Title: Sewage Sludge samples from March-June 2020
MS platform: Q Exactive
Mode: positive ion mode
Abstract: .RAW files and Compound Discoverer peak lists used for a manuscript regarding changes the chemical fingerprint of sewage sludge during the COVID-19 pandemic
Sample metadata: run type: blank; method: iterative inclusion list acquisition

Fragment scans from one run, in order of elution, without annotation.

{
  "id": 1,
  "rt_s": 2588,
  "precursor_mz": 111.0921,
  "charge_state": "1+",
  "mz": [57.9357, 69.0707, 70.0660, 78.9949, 78.9998, 88.0049, 97.0101, 106.0153, 111.0921],
  "intensity": [26, 28, 71, 38, 27, 446, 1000, 159, 434]
}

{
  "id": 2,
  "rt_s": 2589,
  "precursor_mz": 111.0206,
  "mz": [55.0552, 69.0707, 70.0660, 78.9953, 87.0047, 88.0049, 94.0657, 97.0101, 106.0153, 111.0209],
  "intensity": [22, 38, 61, 25, 21, 439, 32, 1000, 194, 80]
}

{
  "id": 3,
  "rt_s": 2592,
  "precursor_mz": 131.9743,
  "mz": [62.9299, 75.9456, 78.9999, 86.0970, 88.0049, 89.0025, 90.9039, 92.0104, 97.0101, 98.0077, 100.0143, 106.0152, 107.0128, 109.0194, 115.9644, 116.9725, 117.9598, 121.9664],
  "intensity": [105, 27, 43, 26, 524, 146, 63, 30, 1000, 376, 58, 181, 38, 29, 272, 38, 83, 170]
}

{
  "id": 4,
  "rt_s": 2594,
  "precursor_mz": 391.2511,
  "mz": [57.0708, 63.9309, 71.0863, 148.9905, 149.0234, 167.0009, 167.0336, 237.8065, 251.0468],
  "intensity": [164, 30, 158, 389, 1000, 297, 66, 44, 85]
}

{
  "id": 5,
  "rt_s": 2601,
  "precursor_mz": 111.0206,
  "mz": [69.0709, 70.0662, 78.9953, 78.9998, 87.0050, 88.0049, 97.0101, 106.0152, 111.0208],
  "intensity": [20, 48, 54, 24, 52, 547, 1000, 209, 99]
}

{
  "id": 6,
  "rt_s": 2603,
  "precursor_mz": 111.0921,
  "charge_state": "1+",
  "mz": [68.0502, 69.0708, 70.0660, 78.9951, 78.9995, 88.0049, 94.0657, 97.0100, 106.0152, 111.0920],
  "intensity": [22, 40, 105, 59, 28, 496, 31, 1000, 175, 565]
}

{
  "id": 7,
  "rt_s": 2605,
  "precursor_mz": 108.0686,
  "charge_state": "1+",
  "mz": [55.9988, 63.0184, 67.0426, 75.9215, 85.0074, 93.0456, 94.0127, 108.0688],
  "intensity": [65, 68, 92, 107, 126, 115, 67, 1000]
}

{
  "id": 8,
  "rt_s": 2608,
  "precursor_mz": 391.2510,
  "mz": [57.0708, 71.0864, 75.9028, 75.9217, 130.9803, 141.0539, 148.9902, 149.0235, 167.0006, 167.0341, 251.0443],
  "intensity": [206, 228, 66, 57, 96, 63, 467, 1000, 376, 84, 64]
}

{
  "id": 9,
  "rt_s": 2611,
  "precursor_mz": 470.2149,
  "mz": [57.0708, 69.0707, 71.0865, 78.9679, 108.9781, 136.9729, 354.7771],
  "intensity": [765, 228, 474, 1000, 346, 762, 187]
}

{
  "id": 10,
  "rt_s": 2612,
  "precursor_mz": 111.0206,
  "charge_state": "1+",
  "mz": [69.0706, 70.0659, 78.9950, 78.9995, 87.0048, 88.0049, 97.0100, 106.0153, 111.0211],
  "intensity": [25, 20, 44, 22, 37, 341, 1000, 199, 81]
}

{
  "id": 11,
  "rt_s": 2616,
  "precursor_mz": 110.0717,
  "mz": [72.9379, 77.9994, 87.0047, 90.9484, 96.0099, 105.0147, 110.0717],
  "intensity": [31, 27, 1000, 24, 432, 24, 82]
}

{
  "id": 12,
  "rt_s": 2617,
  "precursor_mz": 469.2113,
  "mz": [57.0708, 71.0863, 78.9679, 92.0119, 108.9782, 136.9729, 216.2641, 329.1723],
  "intensity": [486, 574, 1000, 172, 475, 987, 170, 555]
}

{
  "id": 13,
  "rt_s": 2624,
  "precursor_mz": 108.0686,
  "mz": [67.0300, 67.0425, 68.0504, 73.9526, 81.0580, 93.0453, 108.0687],
  "intensity": [45, 176, 81, 44, 86, 59, 1000]
}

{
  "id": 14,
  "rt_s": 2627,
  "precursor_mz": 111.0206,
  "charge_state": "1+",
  "mz": [68.0503, 69.0707, 70.0659, 78.9953, 78.9996, 87.0045, 88.0049, 97.0101, 106.0152, 111.0210],
  "intensity": [23, 36, 86, 40, 39, 34, 457, 1000, 185, 60]
}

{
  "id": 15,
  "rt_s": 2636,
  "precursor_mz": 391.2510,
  "mz": [57.0708, 71.0864, 108.9320, 130.9801, 148.9906, 149.0235, 167.0011, 167.0343, 254.9875],
  "intensity": [187, 276, 49, 157, 443, 1000, 308, 71, 54]
}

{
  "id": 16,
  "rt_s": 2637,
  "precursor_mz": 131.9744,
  "mz": [60.0451, 62.9299, 78.9999, 86.0969, 88.0048, 89.0027, 90.9041, 97.0100, 98.0077, 100.0144, 106.0153, 107.0130, 115.9643, 116.9721, 117.9601, 121.9662],
  "intensity": [30, 138, 42, 43, 543, 136, 51, 1000, 331, 37, 220, 77, 271, 54, 67, 211]
}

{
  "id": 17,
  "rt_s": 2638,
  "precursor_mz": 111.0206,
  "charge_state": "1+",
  "mz": [69.0708, 78.9952, 78.9994, 87.0046, 88.0049, 96.0101, 97.0101, 106.0153, 111.0210],
  "intensity": [29, 73, 23, 31, 479, 27, 1000, 228, 113]
}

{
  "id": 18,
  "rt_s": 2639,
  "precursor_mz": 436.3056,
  "mz": [57.0709, 61.0113, 71.0864, 75.0268, 77.0425, 79.0218, 81.0011, 85.1019, 91.0580, 93.0373, 95.0164, 105.0734, 117.0733, 131.0887, 135.0838, 301.2921, 357.3546, 413.4166],
  "intensity": [385, 58, 425, 76, 181, 203, 65, 263, 170, 455, 333, 86, 323, 72, 105, 156, 1000, 84]
}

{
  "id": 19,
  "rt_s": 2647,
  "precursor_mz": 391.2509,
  "mz": [57.0709, 68.0177, 71.0864, 89.0601, 130.9788, 148.9906, 149.0233, 167.0008, 316.0567],
  "intensity": [236, 51, 236, 76, 47, 357, 1000, 293, 54]
}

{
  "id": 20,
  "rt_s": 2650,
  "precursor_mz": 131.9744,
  "mz": [62.9299, 78.9999, 86.0970, 88.0049, 89.0026, 90.9039, 97.0101, 98.0078, 100.0143, 106.0152, 107.0133, 109.0199, 115.9644, 116.9725, 117.9598, 121.9666],
  "intensity": [97, 61, 24, 473, 134, 34, 1000, 307, 32, 226, 32, 26, 215, 78, 70, 130]
}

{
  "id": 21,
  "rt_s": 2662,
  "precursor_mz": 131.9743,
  "mz": [60.0454, 62.9300, 63.0212, 78.9998, 86.0971, 88.0049, 89.0026, 90.9036, 97.0100, 98.0077, 100.0140, 106.0151, 107.0128, 114.0235, 115.9644, 116.9725, 117.9601, 121.9665],
  "intensity": [24, 193, 23, 28, 53, 546, 160, 49, 1000, 321, 29, 226, 41, 26, 222, 51, 70, 262]
}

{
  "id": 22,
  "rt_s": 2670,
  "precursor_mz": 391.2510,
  "mz": [57.0708, 71.0864, 85.1019, 88.9695, 92.0129, 130.9804, 148.9902, 149.0233, 163.9618, 167.0008, 167.0327, 309.9242, 339.3575, 342.2336],
  "intensity": [208, 163, 50, 63, 103, 65, 401, 1000, 51, 249, 64, 61, 61, 60]
}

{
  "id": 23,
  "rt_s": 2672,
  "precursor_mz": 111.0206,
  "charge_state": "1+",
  "mz": [78.9951, 78.9998, 87.0046, 88.0049, 97.0101, 106.0152, 111.0209],
  "intensity": [55, 22, 23, 515, 1000, 163, 114]
}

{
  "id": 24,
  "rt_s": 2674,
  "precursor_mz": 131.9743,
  "mz": [62.9300, 69.9949, 78.9999, 86.0972, 88.0049, 89.0028, 90.9040, 92.0089, 97.0101, 98.0078, 106.0154, 107.0130, 109.0199, 115.9643, 116.9724, 117.9598, 118.9679, 121.9666],
  "intensity": [190, 24, 36, 30, 502, 137, 51, 38, 1000, 340, 230, 30, 35, 299, 66, 64, 26, 210]
}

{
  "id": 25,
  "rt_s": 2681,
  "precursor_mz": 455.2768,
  "mz": [57.0709, 75.9239, 79.0218, 329.1732, 455.2739],
  "intensity": [157, 61, 70, 167, 1000]
}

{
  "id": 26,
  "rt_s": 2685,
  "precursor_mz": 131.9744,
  "mz": [60.0454, 62.9300, 78.9999, 86.0971, 88.0049, 89.0026, 90.9040, 97.0101, 98.0077, 100.0147, 106.0153, 107.0131, 109.0198, 115.9644, 116.9722, 117.9599, 118.9676, 121.9665],
  "intensity": [23, 128, 40, 40, 532, 201, 51, 1000, 407, 29, 205, 51, 41, 257, 54, 56, 39, 229]
}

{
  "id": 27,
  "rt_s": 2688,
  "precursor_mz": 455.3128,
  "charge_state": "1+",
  "mz": [57.0709, 75.9272, 78.8923, 79.0217, 137.9899, 177.1313, 343.2359, 344.0796, 352.7897, 455.3185],
  "intensity": [130, 87, 65, 151, 77, 84, 75, 76, 77, 1000]
}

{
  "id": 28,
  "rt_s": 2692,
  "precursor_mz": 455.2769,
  "mz": [52.0195, 57.0708, 79.0216, 150.8317, 172.2096, 285.1647, 329.1742, 455.2729],
  "intensity": [45, 119, 92, 67, 65, 71, 168, 1000]
}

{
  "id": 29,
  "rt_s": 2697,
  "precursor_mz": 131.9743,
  "mz": [62.9300, 86.0970, 88.0049, 89.0025, 90.9038, 97.0101, 98.0077, 100.0144, 106.0153, 107.0128, 115.9644, 116.9724, 117.9600, 121.9664],
  "intensity": [137, 21, 486, 163, 34, 1000, 313, 40, 149, 23, 222, 51, 60, 184]
}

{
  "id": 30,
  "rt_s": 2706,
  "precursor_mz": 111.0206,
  "mz": [78.9950, 87.0047, 88.0049, 97.0100, 106.0152, 111.0209],
  "intensity": [31, 41, 468, 1000, 187, 48]
}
